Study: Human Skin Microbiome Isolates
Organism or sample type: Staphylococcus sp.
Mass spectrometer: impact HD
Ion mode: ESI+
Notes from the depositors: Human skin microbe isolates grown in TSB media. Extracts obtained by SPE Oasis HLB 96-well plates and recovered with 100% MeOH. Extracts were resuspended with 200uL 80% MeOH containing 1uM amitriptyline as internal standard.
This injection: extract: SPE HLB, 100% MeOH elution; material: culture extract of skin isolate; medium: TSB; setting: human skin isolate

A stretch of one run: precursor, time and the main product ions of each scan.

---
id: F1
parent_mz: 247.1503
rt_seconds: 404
ions:
  70.0286: 26
  83.0270: 37
  98.0286: 57
  107.0298: 67
  120.0521: 134
  124.0590: 999
  125.0620: 64
  148.0618: 240
  154.0491: 56
  165.0904: 83
  172.0898: 37
  189.0914: 28

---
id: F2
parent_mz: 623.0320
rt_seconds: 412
ions:
  289.9301: 80
  331.9426: 139
  351.9507: 103
  393.9632: 246
  413.9702: 173
  415.9666: 153
  455.9830: 216
  457.9783: 61
  475.9897: 277
  477.9856: 411
  540.0043: 999
  541.0060: 98
  558.0146: 374
  623.0321: 785

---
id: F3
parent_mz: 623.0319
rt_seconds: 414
ions:
  289.9302: 78
  331.9427: 136
  351.9492: 95
  393.9630: 251
  413.9692: 158
  415.9655: 122
  455.9825: 202
  457.9771: 61
  475.9894: 245
  477.9847: 388
  540.0042: 999
  541.0057: 99
  558.0147: 338
  623.0316: 806

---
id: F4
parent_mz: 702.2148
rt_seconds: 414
ions:
  223.0450: 405
  225.0246: 146
  281.0370: 143
  284.9952: 333
  299.0486: 476
  300.0499: 133
  341.0087: 123
  355.0603: 999
  356.0612: 370
  357.0583: 201
  359.0193: 430
  360.0191: 167
  371.0914: 239
  429.0808: 206

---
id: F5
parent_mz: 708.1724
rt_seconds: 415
ions:
  223.0466: 82
  225.0437: 159
  284.9966: 106
  285.9954: 85
  286.9921: 107
  299.0486: 90
  300.0511: 110
  301.0447: 99
  355.0601: 150
  356.0627: 154
  357.0568: 297
  361.0190: 130
  373.0893: 81
  708.1722: 999

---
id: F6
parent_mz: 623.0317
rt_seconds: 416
ions:
  289.9297: 90
  331.9434: 130
  351.9510: 104
  393.9626: 273
  413.9695: 166
  415.9660: 150
  455.9820: 222
  457.9777: 61
  475.9894: 237
  477.9850: 396
  540.0040: 999
  541.0067: 78
  558.0144: 344
  623.0318: 755

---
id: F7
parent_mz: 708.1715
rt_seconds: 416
ions:
  223.0462: 111
  224.0488: 124
  225.0435: 91
  285.9949: 86
  286.9943: 97
  300.0517: 124
  301.0480: 115
  355.0594: 94
  356.0586: 180
  357.0607: 284
  358.0575: 146
  360.0255: 102
  361.0202: 91
  708.1721: 999

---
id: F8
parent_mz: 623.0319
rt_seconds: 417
ions:
  289.9297: 82
  331.9435: 135
  351.9506: 123
  393.9633: 248
  413.9700: 158
  415.9651: 144
  455.9820: 210
  457.9780: 65
  475.9892: 238
  477.9846: 405
  540.0035: 999
  541.0048: 84
  558.0148: 350
  623.0317: 847

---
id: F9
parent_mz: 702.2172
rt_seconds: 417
ions:
  223.0462: 508
  225.0270: 236
  281.0381: 176
  284.9966: 431
  299.0483: 519
  300.0492: 199
  341.0052: 175
  355.0597: 999
  356.0614: 441
  357.0587: 230
  359.0187: 487
  360.0195: 156
  371.0953: 221
  429.0820: 218

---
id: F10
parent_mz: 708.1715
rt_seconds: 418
ions:
  224.0459: 148
  225.0396: 210
  299.0545: 142
  355.0549: 111
  356.0602: 199
  357.0602: 208
  358.0572: 119
  362.0128: 114
  495.2604: 241
  537.4850: 164
  551.3339: 103
  593.5456: 95
  607.3861: 146
  708.1717: 999

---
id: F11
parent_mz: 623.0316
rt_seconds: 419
ions:
  289.9290: 78
  331.9429: 130
  351.9510: 95
  393.9626: 237
  413.9707: 164
  415.9666: 136
  455.9826: 194
  457.9783: 61
  475.9893: 250
  477.9851: 376
  540.0038: 999
  541.0049: 80
  558.0153: 348
  623.0318: 711

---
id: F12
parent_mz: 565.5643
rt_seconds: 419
ions:
  190.8775: 32
  281.2804: 169
  282.2666: 739
  283.2698: 201
  284.2814: 64
  299.2917: 245
  300.2980: 37
  309.3149: 157
  310.2996: 999
  311.3026: 193
  327.3250: 90
  328.3250: 47

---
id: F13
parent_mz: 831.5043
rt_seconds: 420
ions:
  251.2161: 25
  264.9951: 32
  283.0053: 999
  284.0108: 79
  284.7995: 21
  341.1659: 21
  427.2104: 35
  549.4861: 156
  550.4876: 44
  551.4797: 20
  571.4717: 38
  572.4714: 23
  831.5051: 232

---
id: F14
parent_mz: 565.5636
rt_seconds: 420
ions:
  281.2811: 103
  282.2654: 999
  283.2687: 157
  284.2801: 46
  299.2939: 151
  300.2950: 51
  309.3110: 86
  310.2986: 953
  311.2984: 189
  312.3097: 26
  327.3271: 181
  328.3258: 26
  329.3385: 26
  565.5560: 29

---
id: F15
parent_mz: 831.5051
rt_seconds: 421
ions:
  264.9927: 22
  283.0057: 999
  284.0119: 43
  285.0089: 21
  549.4853: 171
  550.4913: 70
  551.4938: 22
  571.4629: 45
  829.0433: 26
  831.5018: 163

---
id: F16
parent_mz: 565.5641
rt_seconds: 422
ions:
  281.2824: 126
  282.2662: 964
  283.2693: 209
  284.2750: 44
  299.2916: 173
  300.2953: 50
  309.3161: 177
  310.2984: 999
  311.3046: 256
  312.3072: 31
  327.3250: 169
  565.5717: 30

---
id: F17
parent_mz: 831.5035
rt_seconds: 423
ions:
  121.0715: 25
  264.9910: 31
  283.0053: 999
  284.0092: 47
  285.0074: 42
  549.4849: 124
  550.4902: 90
  831.5010: 115

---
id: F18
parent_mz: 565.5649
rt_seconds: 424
ions:
  281.2820: 205
  282.2654: 999
  283.2682: 250
  284.2751: 40
  299.2939: 180
  300.2948: 39
  309.3156: 137
  310.2988: 927
  311.3016: 251
  312.3112: 38
  327.3263: 162
  328.3274: 36
  565.5649: 41

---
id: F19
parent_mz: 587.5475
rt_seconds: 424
ions:
  310.2937: 28
  393.9634: 22
  475.9794: 27
  558.0128: 183
  585.4301: 120
  586.0345: 29
  587.5473: 999

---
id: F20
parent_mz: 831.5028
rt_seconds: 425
ions:
  95.0539: 33
  264.9950: 43
  283.0046: 999
  284.0103: 89
  285.0081: 32
  301.0130: 23
  402.1959: 24
  549.4863: 232
  550.4893: 103
  551.4936: 53
  571.4659: 66
  829.4695: 22
  831.5027: 168

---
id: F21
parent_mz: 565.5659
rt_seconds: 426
ions:
  281.2806: 158
  282.2655: 999
  283.2680: 207
  284.2764: 23
  299.2920: 142
  300.2932: 27
  309.3165: 148
  310.2984: 898
  311.3037: 208
  327.3279: 137
  328.3267: 55
  565.5676: 34

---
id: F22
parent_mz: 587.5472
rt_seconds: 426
ions:
  310.2966: 24
  558.0148: 196
  585.4367: 51
  587.5472: 999

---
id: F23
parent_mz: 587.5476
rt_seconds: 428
ions:
  558.0168: 150
  559.0003: 21
  585.4335: 47
  587.5481: 999

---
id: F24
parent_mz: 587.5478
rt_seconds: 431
ions:
  475.1779: 30
  475.9941: 19
  531.2405: 23
  558.0135: 74
  585.4321: 14
  585.5078: 16
  586.0462: 40
  587.5474: 999

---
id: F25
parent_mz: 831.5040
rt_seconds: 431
ions:
  80.9125: 23
  264.9894: 35
  283.0048: 999
  284.0105: 61
  285.0151: 31
  549.4883: 216
  550.4865: 51
  551.4858: 24
  831.5029: 189

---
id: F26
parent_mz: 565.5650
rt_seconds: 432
ions:
  281.2815: 159
  282.2656: 942
  283.2689: 231
  284.2716: 25
  299.2925: 198
  300.2959: 42
  309.3145: 138
  310.2989: 999
  311.3018: 213
  312.3043: 24
  327.3255: 152
  328.3278: 34
  565.5656: 25

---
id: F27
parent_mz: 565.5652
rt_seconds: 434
ions:
  281.2818: 139
  282.2656: 999
  283.2682: 205
  284.2762: 21
  299.2926: 127
  300.2953: 56
  309.3135: 109
  310.2986: 848
  311.3017: 248
  312.3018: 22
  327.3271: 130
  328.3298: 45
  565.5628: 23

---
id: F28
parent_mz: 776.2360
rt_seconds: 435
ions:
  223.0453: 323
  225.0279: 107
  281.0375: 166
  284.9965: 245
  299.0491: 479
  300.0497: 114
  341.0068: 110
  355.0599: 999
  356.0598: 341
  357.0586: 151
  359.0183: 391
  360.0178: 152
  371.0931: 254
  429.0815: 228

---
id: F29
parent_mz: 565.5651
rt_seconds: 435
ions:
  281.2810: 170
  282.2657: 999
  283.2690: 202
  284.2717: 21
  299.2928: 179
  300.2950: 33
  309.3149: 149
  310.2985: 987
  311.3022: 270
  312.3065: 30
  327.3258: 158
  328.3299: 48
  565.5656: 35

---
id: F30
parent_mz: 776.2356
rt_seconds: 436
ions:
  223.0457: 274
  225.0259: 146
  281.0366: 133
  284.9960: 235
  299.0496: 504
  300.0501: 115
  355.0598: 999
  356.0606: 334
  357.0572: 189
  359.0191: 432
  360.0196: 112
  361.0164: 100
  371.0923: 238
  429.0831: 197

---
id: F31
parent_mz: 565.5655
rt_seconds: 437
ions:
  281.2815: 133
  282.2658: 999
  283.2682: 207
  299.2927: 133
  300.2965: 47
  309.3129: 173
  310.2990: 940
  311.3024: 245
  312.3057: 29
  327.3265: 129
  328.3302: 37
  565.5633: 41

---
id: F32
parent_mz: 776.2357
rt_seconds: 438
ions:
  223.0451: 293
  225.0253: 173
  281.0369: 118
  284.9962: 262
  299.0494: 508
  300.0510: 146
  355.0608: 999
  356.0605: 331
  357.0581: 220
  359.0182: 413
  360.0198: 129
  371.0937: 179
  429.0813: 178
  430.0825: 128

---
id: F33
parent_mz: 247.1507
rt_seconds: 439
ions:
  70.0292: 25
  83.0261: 30
  98.0272: 34
  107.0306: 78
  120.0529: 74
  124.0591: 999
  125.0601: 58
  148.0614: 253
  153.0429: 32
  154.0486: 77
  165.0897: 124
  189.0909: 33

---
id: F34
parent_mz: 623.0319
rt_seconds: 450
ions:
  289.9296: 89
  331.9434: 149
  351.9510: 106
  393.9630: 261
  413.9696: 154
  415.9660: 125
  455.9822: 219
  457.9788: 69
  475.9897: 239
  477.9859: 377
  540.0042: 999
  541.0069: 84
  558.0145: 316
  623.0318: 735

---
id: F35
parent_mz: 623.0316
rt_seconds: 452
ions:
  289.9292: 72
  331.9438: 138
  351.9507: 115
  393.9627: 237
  413.9704: 146
  415.9645: 148
  455.9812: 212
  457.9769: 63
  475.9896: 224
  477.9844: 365
  540.0035: 999
  541.0075: 83
  558.0143: 326
  623.0314: 748

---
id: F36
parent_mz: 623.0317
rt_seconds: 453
ions:
  289.9305: 79
  331.9426: 140
  351.9507: 109
  393.9635: 253
  413.9708: 174
  415.9661: 129
  455.9823: 228
  457.9766: 80
  475.9893: 245
  477.9854: 375
  540.0040: 999
  541.0070: 94
  558.0151: 303
  623.0324: 792

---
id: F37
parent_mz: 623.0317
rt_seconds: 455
ions:
  289.9308: 80
  331.9434: 127
  351.9504: 109
  393.9633: 223
  413.9702: 162
  415.9658: 143
  455.9826: 199
  457.9785: 71
  475.9894: 224
  477.9849: 374
  540.0042: 999
  541.0081: 78
  558.0150: 335
  623.0323: 773

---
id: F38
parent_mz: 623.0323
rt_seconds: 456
ions:
  289.9308: 81
  331.9446: 141
  351.9506: 85
  393.9623: 240
  413.9698: 189
  415.9662: 161
  455.9830: 210
  457.9780: 56
  475.9882: 232
  477.9847: 394
  540.0039: 999
  541.0062: 90
  558.0143: 359
  623.0323: 820

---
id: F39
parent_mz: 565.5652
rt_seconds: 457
ions:
  281.2821: 184
  282.2662: 999
  283.2684: 246
  284.2805: 28
  285.2305: 24
  299.2439: 31
  299.2931: 222
  300.2942: 47
  309.3159: 153
  310.2990: 963
  311.3015: 240
  312.3010: 35
  327.3253: 186
  328.3285: 80

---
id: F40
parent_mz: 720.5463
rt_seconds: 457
ions:
  200.0382: 39
  255.2160: 234
  256.2205: 75
  283.2501: 999
  284.2511: 215
  311.2815: 368
  312.2899: 42
  495.2650: 31
  497.2760: 99
  498.2751: 35
  551.3337: 31
  551.4990: 34
  717.4221: 41
  720.5469: 114

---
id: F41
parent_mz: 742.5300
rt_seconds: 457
ions:
  194.9809: 371
  255.2151: 301
  283.2504: 999
  284.2532: 158
  311.2836: 280
  312.2831: 170
  340.3103: 298
  341.3137: 51
  368.3451: 74
  380.3034: 109
  551.4988: 73
  552.5046: 53
  618.5412: 63
  742.5271: 399

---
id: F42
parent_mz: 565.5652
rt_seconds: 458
ions:
  109.0719: 35
  281.2818: 189
  282.2660: 999
  283.2708: 168
  299.2467: 51
  299.2959: 160
  300.2943: 46
  309.3159: 141
  310.2988: 963
  311.3010: 316
  312.3083: 58
  327.3265: 160
  397.1454: 39
  563.3688: 34

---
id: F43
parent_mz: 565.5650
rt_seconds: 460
ions:
  281.2798: 120
  282.2663: 909
  283.2708: 222
  299.2910: 100
  300.2976: 106
  309.3164: 191
  310.2987: 999
  311.3014: 236
  312.3058: 48
  327.3281: 155
  328.3320: 38
  341.2980: 34

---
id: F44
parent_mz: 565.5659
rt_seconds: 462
ions:
  190.8810: 60
  281.2810: 267
  282.2654: 999
  283.2671: 293
  284.2780: 73
  299.2930: 128
  309.3153: 122
  310.2993: 974
  311.3015: 374
  312.3073: 53
  327.3254: 267
  563.3790: 63

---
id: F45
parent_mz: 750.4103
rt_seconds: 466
ions:
  124.0590: 104
  194.9804: 22
  283.2484: 30
  513.2501: 71
  569.3202: 29
  625.3926: 21
  695.3488: 22
  709.3828: 999
  710.3843: 458
  711.3825: 472
  712.3900: 206
  713.4066: 31
  750.4155: 24

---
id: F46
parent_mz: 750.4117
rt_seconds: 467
ions:
  124.0592: 126
  194.9809: 20
  569.3126: 23
  693.3521: 30
  709.3823: 999
  710.3866: 458
  711.3804: 489
  712.3857: 147
  713.3906: 49

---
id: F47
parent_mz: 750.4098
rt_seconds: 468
ions:
  124.0583: 114
  513.2589: 21
  569.3192: 21
  693.3603: 27
  694.3481: 28
  709.3817: 999
  710.3865: 515
  711.3813: 568
  712.3834: 194
  713.3876: 52
  750.4062: 27

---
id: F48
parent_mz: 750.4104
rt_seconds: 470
ions:
  124.0589: 33
  194.9802: 23
  693.3481: 31
  709.3824: 999
  710.3856: 481
  711.3839: 518
  712.3842: 223
  713.3901: 21
  750.4007: 24

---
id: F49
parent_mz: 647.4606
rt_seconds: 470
ions:
  123.0125: 29
  147.0897: 45
  189.1408: 34
  291.1010: 65
  347.1651: 210
  348.1731: 39
  385.2289: 47
  403.2292: 53
  441.2858: 183
  442.2790: 30
  591.3940: 44
  608.4214: 110
  645.5484: 40
  647.4573: 999

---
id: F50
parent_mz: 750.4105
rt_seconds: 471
ions:
  693.3504: 35
  709.3822: 999
  710.3856: 575
  711.3818: 508
  712.3835: 228
  713.3876: 35

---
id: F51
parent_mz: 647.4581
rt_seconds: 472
ions:
  147.0913: 46
  291.1007: 106
  347.1665: 176
  348.1682: 40
  385.2204: 39
  403.2336: 27
  441.2866: 208
  442.2923: 56
  591.3969: 30
  608.4205: 97
  609.4229: 46
  645.4899: 31
  645.5514: 31
  647.4576: 999

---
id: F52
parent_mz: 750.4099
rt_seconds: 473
ions:
  693.3415: 25
  695.3531: 20
  709.3839: 999
  710.3882: 515
  711.3813: 598
  712.3860: 214
  713.3853: 36

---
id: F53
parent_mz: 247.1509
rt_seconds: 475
ions:
  83.0264: 39
  98.0295: 23
  107.0294: 91
  121.0548: 21
  124.0588: 999
  125.0626: 79
  148.0612: 253
  154.0482: 46
  165.0901: 106
  189.0927: 29

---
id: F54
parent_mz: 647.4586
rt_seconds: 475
ions:
  147.0931: 68
  189.1401: 60
  291.1010: 93
  292.1073: 31
  347.1661: 173
  348.1687: 36
  385.2163: 56
  403.2350: 37
  441.2851: 197
  442.2917: 33
  608.4175: 90
  645.3751: 27
  645.5600: 58
  647.4584: 999

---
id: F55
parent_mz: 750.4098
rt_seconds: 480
ions:
  283.2491: 365
  284.2530: 51
  311.2836: 354
  312.2843: 103
  693.3547: 34
  694.3486: 23
  709.3831: 999
  710.3868: 488
  711.3830: 560
  712.3857: 211
  713.3857: 48
  748.5836: 78
  750.4088: 27

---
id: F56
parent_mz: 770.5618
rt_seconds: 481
ions:
  198.9541: 51
  283.2504: 995
  284.2522: 121
  311.2824: 999
  312.2889: 169
  340.3116: 421
  341.3135: 67
  368.3431: 412
  369.3473: 149
  380.3030: 94
  408.3347: 109
  647.5760: 52
  767.4927: 56
  770.5622: 649

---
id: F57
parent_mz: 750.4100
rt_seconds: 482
ions:
  194.9832: 22
  283.2492: 600
  284.2531: 124
  311.2817: 591
  312.2846: 102
  693.3582: 40
  709.3823: 999
  710.3844: 515
  711.3804: 593
  712.3834: 258
  713.3787: 47
  748.5805: 107

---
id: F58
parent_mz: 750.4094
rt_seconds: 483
ions:
  283.2488: 373
  284.2543: 77
  311.2820: 377
  312.2866: 76
  693.3481: 28
  709.3815: 999
  710.3845: 427
  711.3809: 650
  712.3853: 215
  713.3911: 38
  748.5726: 38
  750.4121: 20

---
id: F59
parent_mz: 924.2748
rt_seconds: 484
ions:
  223.0451: 148
  225.0269: 88
  281.0365: 86
  284.9961: 189
  299.0500: 302
  355.0606: 999
  356.0605: 266
  357.0560: 201
  359.0184: 297
  360.0232: 94
  371.0919: 328
  372.0920: 110
  429.0823: 284
  431.0807: 88

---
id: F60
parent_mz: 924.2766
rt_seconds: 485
ions:
  223.0445: 205
  284.9989: 139
  299.0493: 319
  341.0058: 181
  355.0609: 999
  356.0614: 371
  357.0575: 231
  359.0208: 578
  360.0203: 164
  371.0916: 334
  372.0960: 179
  429.0808: 398
  430.0818: 197
  431.0835: 161

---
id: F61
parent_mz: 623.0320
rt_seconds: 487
ions:
  289.9297: 87
  331.9420: 160
  351.9509: 102
  393.9638: 234
  413.9700: 152
  415.9663: 123
  455.9830: 179
  457.9801: 55
  475.9893: 282
  477.9846: 375
  540.0042: 999
  541.0063: 88
  558.0146: 345
  623.0317: 687

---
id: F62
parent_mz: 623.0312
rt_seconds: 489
ions:
  289.9299: 82
  331.9439: 130
  351.9505: 73
  393.9630: 191
  413.9691: 159
  415.9652: 142
  455.9811: 206
  457.9790: 65
  475.9889: 241
  477.9849: 398
  540.0035: 999
  541.0046: 84
  558.0151: 302
  623.0328: 748

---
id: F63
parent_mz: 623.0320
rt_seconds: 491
ions:
  289.9298: 58
  331.9440: 113
  351.9518: 65
  393.9637: 207
  413.9712: 130
  415.9660: 127
  455.9826: 182
  457.9790: 55
  475.9881: 206
  477.9855: 356
  540.0036: 999
  541.0068: 68
  558.0146: 300
  623.0322: 704

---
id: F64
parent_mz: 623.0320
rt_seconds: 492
ions:
  331.9450: 95
  351.9501: 91
  353.9477: 64
  393.9634: 242
  413.9700: 121
  415.9665: 149
  455.9836: 188
  457.9779: 59
  475.9896: 217
  477.9857: 326
  540.0042: 999
  541.0042: 64
  558.0150: 265
  623.0317: 596

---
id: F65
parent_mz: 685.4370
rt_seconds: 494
ions:
  683.4234: 7
  685.4370: 999

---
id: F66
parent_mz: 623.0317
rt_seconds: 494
ions:
  289.9295: 64
  331.9426: 133
  351.9475: 94
  393.9629: 264
  413.9704: 171
  415.9681: 132
  455.9822: 183
  457.9782: 76
  475.9898: 249
  477.9849: 389
  540.0038: 999
  541.0075: 107
  558.0161: 282
  623.0311: 694

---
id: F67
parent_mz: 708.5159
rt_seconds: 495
ions:
  439.1975: 183
  440.1978: 40
  495.2621: 999
  496.2670: 280
  497.2676: 81
  551.3270: 828
  552.3311: 372
  553.3367: 79
  607.3912: 781
  608.3922: 376
  609.3984: 102
  663.4543: 399
  664.4552: 219
  665.4567: 53

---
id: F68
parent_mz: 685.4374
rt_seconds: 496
ions:
  685.4368: 999

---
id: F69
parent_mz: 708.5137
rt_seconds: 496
ions:
  439.1979: 180
  440.1979: 56
  495.2633: 999
  496.2641: 381
  497.2722: 76
  551.3268: 888
  552.3292: 387
  553.3339: 95
  607.3896: 892
  608.3948: 328
  609.3942: 82
  663.4546: 599
  664.4557: 287
  665.4653: 66

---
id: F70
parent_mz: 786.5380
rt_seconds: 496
ions:
  105.0390: 176
  122.0680: 231
  124.0592: 999
  125.0602: 68
  439.2008: 60
  495.2611: 489
  496.2643: 131
  551.3265: 529
  552.3344: 192
  607.3914: 482
  608.3939: 221
  663.4529: 378
  664.4567: 149
  665.4601: 49

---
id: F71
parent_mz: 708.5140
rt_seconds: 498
ions:
  439.1972: 214
  440.2017: 47
  495.2632: 999
  496.2638: 265
  497.2736: 53
  551.3265: 914
  552.3323: 408
  553.3340: 51
  607.3899: 808
  608.3947: 410
  609.4006: 96
  663.4549: 551
  664.4556: 259
  665.4639: 62

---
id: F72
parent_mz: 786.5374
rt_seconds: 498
ions:
  105.0393: 118
  122.0680: 164
  124.0590: 999
  125.0619: 100
  439.1990: 57
  495.2630: 417
  496.2664: 145
  551.3276: 487
  552.3319: 161
  607.3909: 415
  608.3940: 215
  609.4008: 37
  663.4543: 280
  664.4574: 130

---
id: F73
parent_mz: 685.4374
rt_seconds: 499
ions:
  685.4375: 999

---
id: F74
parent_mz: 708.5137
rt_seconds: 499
ions:
  439.2005: 171
  440.2025: 44
  495.2626: 896
  496.2651: 321
  497.2659: 67
  551.3264: 999
  552.3307: 328
  553.3326: 63
  607.3906: 805
  608.3946: 342
  609.4020: 59
  663.4536: 609
  664.4567: 242
  665.4611: 62

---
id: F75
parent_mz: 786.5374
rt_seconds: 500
ions:
  105.0393: 133
  122.0682: 149
  124.0589: 999
  125.0619: 74
  439.1945: 82
  495.2621: 338
  496.2663: 162
  551.3257: 477
  552.3267: 180
  607.3891: 403
  608.3944: 202
  663.4556: 301
  664.4548: 135
  665.4617: 38

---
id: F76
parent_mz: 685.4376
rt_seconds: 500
ions:
  685.4371: 999

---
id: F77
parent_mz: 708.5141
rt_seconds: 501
ions:
  439.2016: 179
  440.1995: 56
  495.2623: 980
  496.2648: 254
  497.2677: 55
  551.3262: 999
  552.3294: 366
  553.3373: 93
  607.3912: 850
  608.3929: 324
  609.3959: 81
  663.4550: 591
  664.4578: 242
  665.4549: 54

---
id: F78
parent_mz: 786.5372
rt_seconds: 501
ions:
  105.0392: 186
  122.0679: 203
  124.0591: 999
  125.0621: 72
  439.1956: 93
  495.2617: 436
  496.2654: 123
  551.3259: 438
  552.3293: 201
  553.3342: 68
  607.3920: 504
  608.3957: 209
  663.4550: 366
  664.4579: 164

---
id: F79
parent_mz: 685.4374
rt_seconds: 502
ions:
  685.4374: 999

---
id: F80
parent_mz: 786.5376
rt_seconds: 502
ions:
  105.0397: 161
  122.0682: 164
  124.0588: 999
  125.0607: 73
  439.1948: 62
  495.2621: 448
  496.2670: 108
  551.3274: 575
  552.3261: 199
  607.3910: 467
  608.3934: 210
  609.3950: 39
  663.4543: 338
  664.4600: 172

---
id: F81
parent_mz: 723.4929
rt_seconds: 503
ions:
  439.1975: 22
  495.2625: 106
  496.2653: 31
  551.3273: 111
  552.3300: 32
  607.3912: 84
  608.3942: 36
  663.4537: 52
  664.4568: 22
  685.4383: 999
  686.4407: 339
  687.4439: 58

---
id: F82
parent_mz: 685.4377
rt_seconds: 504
ions:
  685.4374: 999

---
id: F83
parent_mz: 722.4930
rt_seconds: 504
ions:
  439.2004: 32
  495.2634: 154
  496.2661: 48
  551.3273: 147
  552.3305: 54
  607.3909: 123
  608.3954: 43
  663.4548: 74
  664.4579: 38
  685.4380: 999
  686.4410: 331
  687.4417: 27

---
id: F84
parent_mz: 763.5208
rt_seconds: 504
ions:
  101.0402: 999
  102.0411: 49
  102.0967: 263
  103.1005: 42
  495.2632: 238
  496.2656: 63
  551.3257: 247
  552.3319: 74
  553.3330: 43
  607.3896: 352
  608.4012: 99
  663.4499: 182
  664.3152: 109
  664.4667: 75

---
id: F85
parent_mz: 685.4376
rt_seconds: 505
ions:
  685.4373: 999

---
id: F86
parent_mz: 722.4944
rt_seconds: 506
ions:
  439.1986: 36
  495.2610: 143
  496.2665: 53
  551.3268: 134
  552.3306: 52
  607.3915: 110
  608.3940: 48
  663.4558: 63
  664.4584: 31
  685.4376: 999
  686.4408: 342
  687.4438: 23

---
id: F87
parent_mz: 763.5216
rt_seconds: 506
ions:
  83.0526: 69
  98.0396: 61
  101.0398: 999
  102.0957: 134
  194.9861: 59
  439.2008: 88
  495.2636: 322
  496.2634: 74
  551.3265: 248
  552.3282: 115
  607.3899: 349
  608.3950: 149
  663.4572: 155
  664.4498: 121

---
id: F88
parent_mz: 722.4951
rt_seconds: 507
ions:
  439.1989: 25
  495.2612: 118
  496.2671: 36
  551.3262: 111
  552.3312: 42
  607.3911: 75
  608.3945: 38
  663.4539: 45
  664.4572: 22
  685.4371: 999
  686.4407: 328
  687.4452: 24

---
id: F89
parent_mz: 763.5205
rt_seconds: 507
ions:
  101.0396: 999
  102.0971: 77
  194.9830: 43
  495.2634: 251
  496.2619: 53
  551.3257: 219
  552.3298: 70
  607.3935: 186
  608.3905: 110
  663.4564: 117
  664.3164: 76
  664.4589: 68

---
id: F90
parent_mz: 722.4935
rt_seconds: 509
ions:
  439.1975: 24
  495.2629: 122
  496.2652: 32
  551.3264: 105
  552.3306: 43
  607.3914: 65
  608.3948: 41
  663.4545: 49
  664.4595: 23
  685.4373: 999
  686.4411: 341
  687.4415: 24

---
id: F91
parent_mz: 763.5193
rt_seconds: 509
ions:
  101.0404: 999
  102.0974: 190
  439.2005: 68
  495.2611: 228
  496.2715: 56
  551.3273: 196
  552.3279: 116
  607.3892: 197
  608.4001: 120
  663.4560: 140
  664.3260: 106
  664.4644: 107
